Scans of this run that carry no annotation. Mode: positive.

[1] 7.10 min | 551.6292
mz	RelativeIntensity
90.9798	6
122.9837	6
129.9971	5
137.1350	6
185.8882	7
190.9033	11
206.8913	5
216.9249	18
264.8530	7
267.1155	7
267.8366	6
287.0186	6
298.3444	5
317.0164	5
339.0266	5
378.9102	5
380.9230	5
381.3250	7
382.7607	6
386.8861	5
396.9811	5
482.6638	6
489.2854	5
495.1744	5
511.0285	7
549.3532	10
549.5475	9
551.6339	100

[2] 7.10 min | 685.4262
mz	RelativeIntensity
101.0707	54
144.0061	39
170.0321	43
175.0410	50
178.0618	50
182.0833	41
192.9039	34
216.9243	100
222.1398	41
227.9560	34
278.8098	35
285.8147	38
286.8215	39
301.0639	32
309.1328	41
322.8083	32
328.9790	35
413.9899	39
430.8551	50
479.9055	32
481.8381	57
496.9940	30
513.8416	46
518.7142	32
572.9199	53
618.4191	34
642.9744	32
681.6530	54

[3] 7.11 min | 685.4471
mz	RelativeIntensity
80.9469	9
82.9438	7
97.0649	4
151.1075	4
165.0489	3
180.8718	9
190.9049	4
197.0778	4
221.0903	4
286.8354	4
290.8364	3
321.8771	5
330.8189	3
349.9985	3
352.8829	3
355.0443	4
355.9431	3
359.8669	4
362.7587	3
390.7615	4
392.8712	3
461.6707	3
485.0189	5
514.9893	4
629.1868	6
641.9896	3
683.7958	4
685.4390	100

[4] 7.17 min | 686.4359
mz	RelativeIntensity
101.1082	12
109.9662	12
171.0098	11
192.9046	9
216.9172	9
218.9158	13
248.8598	12
251.1358	10
271.1511	11
276.0834	9
297.7463	9
317.1997	9
342.8817	12
353.1583	17
365.2055	11
411.7458	9
413.1185	10
465.2574	10
485.1061	12
486.0886	12
488.7677	8
493.0286	12
511.3630	11
569.3988	9
624.9742	9
675.8923	11
683.4263	10
686.4346	100

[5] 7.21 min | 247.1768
mz	RelativeIntensity
80.9474	21
82.9405	4
90.9772	5
124.0876	100
125.0905	6
148.0872	5
149.9484	8
189.1220	10
218.1084	5
224.8661	5
227.1883	3
232.8618	6
235.8999	4

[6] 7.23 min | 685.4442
mz	RelativeIntensity
82.9457	53
90.9766	59
192.9014	51
216.9301	42
221.0886	32
266.8895	34
270.8678	34
277.2119	53
282.2805	36
306.8903	44
342.7777	100
352.8018	34
353.8061	40
367.1724	47
401.2910	45
410.7701	52
490.6905	38
516.8509	36
552.1659	36
555.1802	44
574.8862	48
598.8920	37
603.9596	52
609.3479	47
615.9804	42
683.4176	33
683.4753	53
683.5623	38

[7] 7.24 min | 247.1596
mz	RelativeIntensity
80.9490	5
124.0866	100
125.0896	16
148.0853	4
165.1147	6
190.0025	3
204.9933	4
206.1422	18
212.8830	3
218.8866	4
239.8921	3

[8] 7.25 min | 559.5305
mz	RelativeIntensity
82.9461	76
138.9127	41
171.9276	67
207.1593	80
216.9277	59
223.8657	73
235.9106	67
240.8593	47
240.9798	53
242.9397	39
262.9194	98
265.1060	45
289.0562	71
303.1543	39
318.1886	59
330.8531	37
333.1751	82
333.8412	39
352.7973	47
394.9409	57
395.8730	100
397.7586	73
422.7534	47
435.1548	39
513.7632	55
518.9674	73
521.4621	67
557.2869	47

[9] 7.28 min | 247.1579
mz	RelativeIntensity
80.9498	7
124.0874	100
125.0914	5
135.9690	4
148.0906	3
165.1148	5
181.9763	6
191.0989	3
206.1409	11
230.1372	3
232.8730	4

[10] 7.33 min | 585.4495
mz	RelativeIntensity
80.9473	18
93.0682	15
191.9021	10
192.9025	8
218.9217	7
231.0019	8
245.9547	14
248.8712	12
249.0661	8
251.8528	11
256.8919	8
276.0218	11
283.2751	11
291.8995	8
296.3224	9
345.9023	12
354.0272	8
363.1554	7
368.7930	7
410.7704	8
458.9212	12
529.3824	11
530.3862	9
541.9905	8
552.8785	8
558.0190	11
582.3669	7
585.4545	100

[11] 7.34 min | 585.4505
mz	RelativeIntensity
82.9446	14
90.9791	29
144.0039	13
162.0476	13
190.8959	11
216.9330	11
248.8597	13
282.8959	13
284.8851	12
286.8307	31
296.8677	10
298.2058	10
300.9921	9
305.2482	10
305.9070	10
307.0983	14
347.8978	13
352.7908	12
359.1474	16
360.9821	13
363.1025	14
448.8025	9
457.1312	13
459.1424	15
465.7799	9
527.0710	9
529.3682	9
585.4458	100

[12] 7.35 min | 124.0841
mz	RelativeIntensity
123.0924	10
123.9665	2
124.0872	100

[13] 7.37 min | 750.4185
mz	RelativeIntensity
161.1327	11
184.8886	11
216.9250	20
219.0951	11
243.9404	9
315.0370	10
352.8152	12
367.0275	10
369.8003	9
380.7703	10
416.7393	10
417.7690	11
423.2327	10
442.1294	13
446.8741	9
449.7514	17
470.9442	10
489.1998	10
546.7224	23
552.3630	10
572.1891	10
578.9543	9
693.3353	23
707.9808	9
709.3893	100
710.3917	58
711.3810	64
712.3843	26

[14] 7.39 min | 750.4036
mz	RelativeIntensity
80.9455	6
219.0898	6
223.8797	9
226.9493	9
249.9224	7
254.9920	9
298.8734	7
309.1259	7
343.7692	9
357.1575	11
416.7795	7
450.1203	6
455.7085	7
467.7276	7
470.7973	7
474.8563	7
478.7667	8
487.1847	8
490.1719	9
577.7479	9
693.3665	8
695.3613	9
709.3785	100
710.1658	7
710.3819	33
711.3782	56
712.3754	20
712.4029	19

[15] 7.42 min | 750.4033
mz	RelativeIntensity
158.9630	15
187.0674	12
190.9080	9
195.0309	15
218.0728	12
284.9506	15
312.0301	9
332.8295	12
350.8157	12
351.0818	10
363.7594	9
412.1445	9
418.8553	9
422.8954	9
448.8071	9
471.1465	11
617.7549	10
677.3180	9
694.3547	21
695.3469	15
707.8773	9
709.3871	100
710.3815	77
710.4403	13
711.3865	78
712.3860	37
725.1650	10
733.7150	12

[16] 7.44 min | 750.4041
mz	RelativeIntensity
158.9629	21
196.0279	10
226.9458	16
239.0958	10
258.8601	8
278.8155	8
284.8203	8
285.0264	11
302.1289	8
332.1457	9
342.0120	8
406.7256	8
413.7890	11
441.2991	9
551.9505	9
626.8243	8
653.3130	8
656.3105	10
693.3472	17
695.3381	10
696.3491	15
709.3837	100
710.3809	49
711.3799	80
712.3969	15
713.3779	17
724.6132	10
750.4078	12

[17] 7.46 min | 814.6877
mz	RelativeIntensity
158.9640	14
184.0745	100
185.0758	6
200.9493	20
216.9237	10
226.9532	6
255.0733	9
333.8057	8
336.9322	7
344.8698	6
359.2140	6
388.8493	15
410.8633	6
449.0530	8
451.3817	7
472.8198	7
472.8990	10
480.8458	11
488.7420	6
542.8181	9
594.8707	6
608.8762	8
613.1529	7
632.0143	7
743.3868	7
746.7655	6
810.6804	10
814.6990	11

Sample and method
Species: Homo sapiens
Instrument: maXis
Project: DrugMetabolism
